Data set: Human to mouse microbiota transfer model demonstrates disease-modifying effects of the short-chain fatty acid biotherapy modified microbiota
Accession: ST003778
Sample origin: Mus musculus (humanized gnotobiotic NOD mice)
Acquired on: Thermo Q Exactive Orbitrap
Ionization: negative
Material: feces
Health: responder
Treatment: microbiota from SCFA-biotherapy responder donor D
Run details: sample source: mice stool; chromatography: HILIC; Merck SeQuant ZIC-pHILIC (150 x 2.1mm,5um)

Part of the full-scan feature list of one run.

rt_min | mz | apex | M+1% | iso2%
3.14 | 653.5110 | 1.8e6 | 41 | -
3.14 | 609.4734 | 7.7e5 | - | -
3.14 | 511.3433 | 7.3e5 | - | -
3.14 | 394.3326 | 6.0e5 | - | -
3.14 | 468.3050 | 5.8e5 | - | -
3.16 | 639.4954 | 2.6e6 | 45 | -
3.16 | 591.4628 | 2.3e6 | - | -
3.16 | 566.4788 | 1.2e6 | - | -
3.16 | 313.2175 | 9.8e5 | - | -
3.16 | 653.4570 | 8.6e5 | - | -
3.16 | 286.7241 | 8.2e5 | - | -
3.16 | 480.2878 | 5.7e5 | - | -
3.17 | 573.4518 | 2.1e6 | - | -
3.17 | 492.3224 | 1.9e6 | - | -
3.17 | 631.4930 | 1.1e6 | - | -
3.17 | 549.3213 | 1.1e6 | - | -
3.17 | 106.0408 | 9.8e5 | - | -
3.17 | 428.3166 | 7.5e5 | - | -
3.17 | 375.2566 | 6.7e5 | - | -
3.17 | 512.3099 | 5.6e5 | - | -
3.19 | 365.3422 | 2.6e6 | 24 | -
3.19 | 480.3232 | 2.1e6 | - | -
3.19 | 527.3041 | 1.6e6 | - | -
3.19 | 537.3210 | 1.4e6 | - | -
3.19 | 551.3352 | 1.3e6 | - | -
3.19 | 566.3517 | 1.3e6 | - | -
3.19 | 489.2758 | 1.3e6 | - | -
3.19 | 445.3668 | 1.1e6 | - | -
3.19 | 607.4589 | 9.1e5 | - | -
3.19 | 625.4778 | 8.6e5 | - | -
3.19 | 461.3297 | 7.9e5 | - | -
3.22 | 511.3062 | 1.6e6 | - | -
3.22 | 339.1999 | 1.5e6 | - | -
3.23 | 296.2340 | 1.5e6 | - | -
3.31 | 441.2999 | 2.7e6 | - | -
3.34 | 465.2678 | 2.5e6 | - | -
3.70 | 262.1404 | 2.4e6 | - | -
3.74 | 609.5090 | 2.4e6 | - | -
3.74 | 185.1546 | 2.4e6 | - | -
3.74 | 178.0179 | 1.9e6 | - | -
